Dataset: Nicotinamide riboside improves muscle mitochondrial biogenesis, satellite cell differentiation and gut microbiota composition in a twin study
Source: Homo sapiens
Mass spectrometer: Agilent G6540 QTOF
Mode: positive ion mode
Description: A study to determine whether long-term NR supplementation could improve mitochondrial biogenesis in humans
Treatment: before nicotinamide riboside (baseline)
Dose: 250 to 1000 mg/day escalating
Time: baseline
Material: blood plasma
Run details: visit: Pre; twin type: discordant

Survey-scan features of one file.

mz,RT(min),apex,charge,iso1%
1114.934,6.57,4.0e2,-,-
164.091,6.58,2.0e3,-,-
367.992,6.58,1.9e3,-,-
312.361,6.58,8.1e2,-,-
193.143,6.58,7.4e2,-,-
736.988,6.58,6.9e2,-,-
226.180,6.58,6.6e2,-,-
468.090,6.58,4.9e2,-,-
174.125,6.58,4.2e2,-,-
481.981,6.58,4.0e2,-,-
487.951,6.59,1.1e3,1,31
157.061,6.59,7.5e2,-,-
225.132,6.59,6.5e2,-,-
390.978,6.59,5.6e2,-,-
735.984,6.60,6.7e2,-,-
184.144,6.60,6.1e2,-,-
389.975,6.60,5.0e2,-,-
272.233,6.60,4.1e2,-,-
167.013,6.60,4.1e2,-,-
409.371,6.61,5.6e2,-,-
195.185,6.61,5.4e2,-,-
1092.965,6.61,4.4e2,-,-
615.487,6.61,4.3e2,-,-
182.962,6.61,4.2e2,-,-
156.111,6.61,4.2e2,-,-
707.495,6.61,4.0e2,-,-
104.071,6.63,1.6e3,-,-
725.983,6.63,6.8e2,-,-
1124.915,6.63,4.2e2,-,-
312.329,6.64,4.4e2,-,-
384.405,6.64,4.3e2,-,-
244.191,6.65,1.0e3,-,-
377.328,6.65,5.8e2,-,-
1070.989,6.65,5.3e2,1,92
768.948,6.65,4.0e2,-,-
724.981,6.66,1.3e3,-,-
139.123,6.66,1.1e3,-,-
728.983,6.66,7.1e2,-,-
428.336,6.66,6.2e2,-,-
746.962,6.67,9.3e2,-,-
223.988,6.67,5.5e2,-,-
400.978,6.67,5.4e2,-,-
781.637,6.67,4.4e2,-,-
282.279,6.67,4.3e2,-,-
289.289,6.67,3.9e2,-,-
741.001,6.68,7.5e2,1,61
146.081,6.68,6.9e2,-,-
225.134,6.68,6.3e2,-,-
745.953,6.68,4.1e2,-,-
398.977,6.69,1.5e3,-,-
105.954,6.69,1.2e3,-,-
317.057,6.69,5.6e2,-,-
658.509,6.69,5.1e2,-,-
385.350,6.69,4.1e2,-,-
395.997,6.70,7.3e2,-,-
747.961,6.70,6.8e2,-,-
708.507,6.70,5.6e2,-,-
491.984,6.70,5.4e2,-,-
420.957,6.70,4.5e2,-,-
497.423,6.70,4.5e2,-,-
251.183,6.70,4.2e2,-,-
1102.947,6.70,4.1e2,-,-
424.000,6.71,1.0e3,-,-
222.113,6.71,1.0e3,-,-
483.407,6.71,8.0e2,-,-
337.143,6.71,4.5e2,-,-
726.984,6.72,6.1e2,-,-
199.134,6.72,6.0e2,-,-
251.185,6.72,5.0e2,-,-
125.071,6.72,4.4e2,-,-
288.290,6.73,1.2e3,-,-
227.173,6.73,7.8e2,-,-
750.964,6.73,5.1e2,-,-
112.039,6.73,4.1e2,-,-
595.046,6.74,2.2e3,1,32
189.087,6.74,2.0e3,-,-
617.025,6.74,8.9e2,-,-
424.977,6.74,8.6e2,-,-
563.091,6.74,7.5e2,-,-
599.046,6.74,7.4e2,-,-
562.082,6.74,7.1e2,-,-
171.076,6.74,5.9e2,-,-
414.947,6.74,4.6e2,-,-
585.069,6.74,4.4e2,-,-
556.442,6.75,7.2e2,-,-
333.299,6.75,5.8e2,-,-
437.346,6.75,4.7e2,-,-
513.420,6.75,4.4e2,-,-
378.972,6.75,4.2e2,-,-
136.112,6.76,9.9e2,-,-
439.381,6.76,6.8e2,-,-
225.131,6.76,5.2e2,-,-
758.939,6.76,4.0e2,-,-
496.938,6.76,3.9e2,-,-
402.980,6.77,5.7e2,-,-
757.939,6.77,4.4e2,-,-
266.222,6.77,3.9e2,-,-
145.985,6.78,6.5e2,-,-
395.356,6.78,6.0e2,-,-
181.134,6.78,4.4e2,-,-
754.616,6.78,4.0e2,-,-
336.322,6.79,7.4e2,-,-
565.567,6.79,6.1e2,-,-
397.999,6.79,4.3e2,-,-
198.159,6.79,4.0e2,-,-
125.107,6.80,1.7e3,-,-
421.998,6.80,1.2e3,-,-
157.171,6.80,6.8e2,-,-
203.064,6.80,5.2e2,-,-
350.326,6.81,1.0e3,-,-
707.490,6.81,6.4e2,-,-
185.056,6.81,5.7e2,-,-
377.324,6.81,5.2e2,-,-
242.221,6.82,4.9e2,-,-
436.342,6.83,1.2e3,-,-
421.000,6.83,1.0e3,-,-
273.253,6.83,4.6e2,-,-
272.235,6.83,4.3e2,-,-
227.152,6.83,4.1e2,-,-
276.196,6.84,8.8e2,-,-
239.150,6.84,5.3e2,-,-
497.427,6.84,4.6e2,-,-
308.294,6.85,1.2e3,-,-
226.181,6.85,5.9e2,-,-
116.071,6.86,5.3e2,-,-
357.251,6.86,4.4e2,-,-
171.149,6.86,4.1e2,-,-
754.618,6.87,4.3e2,-,-
358.368,6.87,4.2e2,-,-
279.160,6.87,4.1e2,-,-
114.055,6.88,6.9e2,-,-
322.288,6.88,5.7e2,-,-
378.974,6.88,4.3e2,-,-
468.966,6.89,1.4e3,1,34
364.342,6.89,6.9e2,-,-
179.127,6.89,5.2e2,-,-
534.950,6.89,4.3e2,-,-
485.993,6.90,9.8e2,1,41
490.949,6.90,9.4e2,1,42
226.159,6.90,8.1e2,-,-
162.115,6.90,5.5e2,-,-
746.964,6.90,4.6e2,-,-
130.050,6.90,4.4e2,-,-
472.967,6.90,4.3e2,-,-
205.082,6.90,4.0e2,-,-
336.324,6.92,5.2e2,-,-
571.462,6.92,4.7e2,-,-
166.122,6.92,4.0e2,-,-
152.118,6.94,4.8e2,-,-
251.185,6.94,4.3e2,-,-
382.379,6.95,1.1e3,-,-
200.041,6.96,9.5e2,-,-
225.131,6.96,5.8e2,-,-
501.079,6.96,4.6e2,-,-
534.040,6.97,1.2e3,1,56
689.111,6.97,6.9e2,-,-
556.018,6.97,6.7e2,1,51
538.042,6.97,6.1e2,-,-
358.366,6.97,4.1e2,-,-
378.321,6.97,4.0e2,-,-
365.065,6.99,1.1e3,-,-
502.084,6.99,8.4e2,-,-
256.003,6.99,7.1e2,-,-
83.060,6.99,4.5e2,-,-
130.087,7.00,1.1e3,-,-
157.134,7.00,5.6e2,-,-
524.070,7.00,4.8e2,-,-
184.144,7.00,4.4e2,-,-
210.161,7.01,4.4e2,-,-
644.496,7.01,4.1e2,-,-
208.135,7.01,4.0e2,-,-
111.055,7.02,6.6e2,-,-
266.223,7.02,5.5e2,-,-
165.111,7.02,4.7e2,-,-
143.117,7.03,6.3e2,-,-
428.333,7.03,5.0e2,-,-
123.055,7.03,4.5e2,-,-
513.417,7.03,4.2e2,-,-
658.509,7.04,5.5e2,-,-
212.143,7.05,8.8e2,-,-
193.143,7.05,5.9e2,-,-
435.322,7.06,7.5e2,-,-
199.130,7.07,6.5e2,-,-
312.324,7.07,4.6e2,-,-
312.363,7.08,8.7e2,-,-
227.175,7.08,7.8e2,-,-
125.070,7.08,3.9e2,-,-
339.154,7.09,1.2e3,-,-
540.446,7.09,7.6e2,-,-
226.179,7.09,6.7e2,-,-
469.394,7.09,5.5e2,-,-
103.050,7.09,4.5e2,-,-
186.981,7.10,5.5e2,-,-
143.959,7.10,4.6e2,-,-
172.956,7.10,4.5e2,-,-
322.284,7.11,4.8e2,-,-
208.133,7.11,4.2e2,-,-
184.986,7.12,1.5e3,-,-
614.483,7.13,7.4e2,-,-
316.321,7.13,4.6e2,-,-
210.164,7.13,4.2e2,-,-
197.101,7.14,2.1e3,-,-
199.133,7.14,6.5e2,-,-
553.081,7.14,5.4e2,-,-
162.112,7.14,5.2e2,-,-
425.366,7.14,4.7e2,-,-
349.232,7.15,1.8e3,-,-
116.070,7.15,1.6e3,-,-
130.097,7.15,1.6e3,-,-
405.150,7.15,9.1e2,-,-
521.125,7.15,6.8e2,-,-
239.148,7.15,5.5e2,-,-
265.015,7.15,4.5e2,-,-
184.144,7.15,4.3e2,-,-
158.092,7.16,6.9e2,-,-
112.039,7.17,4.4e2,-,-
708.507,7.18,7.0e2,-,-
142.097,7.19,4.7e2,-,-
103.050,7.19,4.5e2,-,-
311.308,7.20,5.7e2,-,-
167.013,7.21,8.9e2,-,-
628.501,7.21,4.1e2,-,-
325.205,7.21,4.1e2,-,-
312.325,7.23,5.8e2,-,-
195.185,7.24,5.8e2,-,-
147.076,7.24,4.7e2,-,-
171.149,7.24,4.2e2,-,-
125.986,7.25,7.8e2,-,-
197.127,7.25,4.8e2,-,-
336.320,7.26,5.2e2,-,-
279.159,7.26,4.9e2,-,-
193.142,7.27,8.9e2,-,-
225.132,7.27,6.1e2,-,-
308.295,7.28,8.5e2,-,-
170.094,7.28,5.8e2,-,-
557.443,7.28,4.3e2,-,-
84.081,7.29,1.5e3,-,-
129.102,7.29,1.3e3,-,-
349.138,7.29,1.0e3,-,-
540.448,7.29,7.7e2,-,-
176.122,7.29,6.9e2,-,-
110.071,7.29,5.3e2,-,-
513.418,7.29,4.5e2,-,-
184.143,7.29,4.5e2,-,-
347.138,7.30,2.1e3,-,-
350.326,7.30,9.5e2,-,-
493.123,7.30,7.3e2,-,-
227.177,7.30,5.1e2,-,-
525.077,7.30,4.9e2,-,-
255.155,7.30,4.9e2,-,-
251.184,7.30,4.7e2,-,-
780.636,7.31,5.1e2,-,-
364.340,7.32,8.4e2,-,-
428.335,7.32,7.1e2,-,-
428.380,7.32,4.2e2,-,-
272.233,7.32,4.0e2,-,-
212.143,7.33,7.1e2,-,-
395.357,7.33,6.7e2,-,-
546.487,7.33,5.6e2,-,-
380.339,7.33,5.1e2,-,-
385.350,7.33,4.0e2,-,-
571.459,7.33,4.0e2,-,-
435.319,7.34,6.0e2,-,-
70.065,7.35,1.5e3,-,-
319.106,7.35,8.6e2,-,-
600.468,7.35,5.7e2,-,-
233.022,7.36,9.8e2,-,-
312.364,7.36,7.4e2,-,-
496.418,7.36,6.9e2,-,-
439.380,7.36,6.0e2,-,-
614.481,7.37,7.1e2,-,-
208.135,7.37,6.1e2,-,-
198.160,7.37,3.9e2,-,-
141.958,7.38,1.8e3,-,-
527.437,7.38,6.2e2,-,-
145.076,7.38,5.9e2,-,-
540.442,7.38,5.9e2,-,-
162.114,7.38,4.8e2,-,-
408.368,7.39,9.8e2,-,-
199.131,7.39,8.0e2,-,-
243.287,7.39,4.8e2,-,-
162.125,7.39,4.3e2,-,-
336.319,7.40,4.8e2,-,-
279.158,7.40,4.7e2,-,-
90.935,7.40,4.4e2,-,-
312.325,7.40,3.9e2,-,-
570.457,7.41,1.1e3,-,-
358.369,7.44,6.7e2,-,-
287.888,7.44,6.6e2,-,-
251.183,7.44,4.0e2,-,-
157.133,7.45,4.3e2,-,-
322.287,7.45,4.2e2,-,-
413.263,7.45,4.2e2,-,-
114.065,7.45,3.9e2,-,-
276.120,7.46,2.1e3,-,-
172.956,7.46,8.4e2,-,-
452.393,7.48,1.0e3,-,-
483.406,7.48,6.0e2,-,-
174.954,7.48,5.3e2,-,-
311.313,7.48,4.7e2,-,-
111.055,7.48,4.7e2,-,-
123.084,7.49,1.1e3,-,-
145.985,7.49,6.2e2,-,-
300.199,7.49,4.2e2,-,-
340.350,7.50,5.4e2,-,-
537.535,7.51,8.4e2,-,-
336.318,7.51,6.9e2,-,-
229.199,7.51,5.4e2,-,-
409.370,7.51,5.1e2,-,-
675.673,7.51,4.7e2,-,-
239.150,7.51,4.4e2,-,-
282.279,7.51,4.1e2,-,-
707.491,7.52,5.9e2,-,-
385.350,7.52,4.9e2,-,-
312.361,7.54,8.3e2,-,-
316.321,7.54,5.4e2,-,-
226.179,7.54,4.8e2,-,-
419.312,7.54,4.5e2,-,-
90.935,7.54,4.0e2,-,-
355.012,7.56,1.7e3,-,-
357.008,7.56,8.9e2,-,-
227.171,7.56,5.4e2,-,-
300.201,7.57,4.1e2,-,-
266.223,7.58,4.8e2,-,-
242.221,7.58,4.6e2,-,-
363.311,7.58,4.1e2,-,-
380.336,7.59,6.4e2,-,-
358.367,7.59,5.8e2,-,-
223.988,7.60,1.6e3,-,-
182.963,7.60,6.4e2,-,-
307.004,7.60,4.3e2,-,-
239.016,7.61,1.3e3,-,-
265.016,7.61,1.2e3,-,-
199.133,7.61,7.7e2,-,-
197.990,7.61,6.7e2,-,-
350.014,7.62,1.9e3,-,-
255.939,7.62,6.6e2,-,-
198.159,7.63,4.0e2,-,-
239.149,7.65,4.5e2,-,-
395.358,7.66,4.6e2,-,-
336.322,7.67,5.7e2,-,-
129.103,7.68,5.9e2,-,-
371.001,7.69,1.2e3,-,-
153.031,7.69,4.7e2,-,-
384.347,7.70,1.0e3,1,31
353.014,7.70,6.5e2,-,-
322.282,7.70,6.2e2,-,-
372.998,7.70,5.6e2,-,-
114.091,7.70,4.9e2,-,-
104.071,7.71,1.2e3,-,-
226.160,7.71,7.3e2,-,-
244.188,7.71,5.9e2,-,-
210.160,7.72,4.3e2,-,-
279.158,7.73,4.3e2,-,-
394.166,7.74,9.2e2,-,-
157.169,7.74,5.7e2,-,-
184.987,7.74,4.4e2,-,-
208.133,7.74,4.0e2,-,-
123.085,7.75,9.4e2,-,-
227.176,7.75,6.1e2,-,-
272.235,7.75,4.9e2,-,-
663.453,7.76,1.4e3,-,-
123.055,7.77,4.4e2,-,-
312.326,7.78,5.3e2,-,-
469.393,7.80,4.9e2,-,-
115.086,7.80,4.4e2,-,-
437.347,7.81,5.0e2,-,-
428.340,7.81,4.8e2,-,-
393.289,7.81,4.8e2,-,-
141.958,7.82,1.2e3,-,-
195.185,7.82,6.5e2,-,-
565.565,7.83,8.0e2,-,-
336.319,7.84,6.0e2,-,-
395.356,7.84,6.0e2,-,-
538.538,7.84,5.3e2,-,-
64.015,7.86,1.7e3,-,-
350.326,7.86,1.1e3,-,-
439.380,7.86,5.4e2,-,-
347.017,7.87,1.0e3,-,-
322.287,7.87,4.5e2,-,-
229.198,7.88,6.5e2,-,-
145.076,7.88,6.3e2,-,-
158.962,7.88,5.7e2,-,-
172.956,7.89,6.8e2,-,-
358.368,7.89,6.7e2,-,-
160.182,7.89,6.1e2,-,-
384.401,7.89,6.1e2,-,-
156.076,7.89,5.9e2,-,-
235.001,7.89,4.9e2,-,-
279.158,7.90,6.6e2,-,-
225.131,7.91,7.2e2,-,-
145.985,7.92,5.2e2,-,-
780.635,7.93,6.0e2,-,-
308.915,7.94,1.2e3,-,-
346.009,7.94,6.1e2,-,-
203.064,7.94,5.7e2,-,-
439.384,7.94,4.8e2,-,-
425.366,7.94,3.9e2,-,-
382.881,7.95,1.5e3,-,-
381.875,7.95,1.3e3,-,-
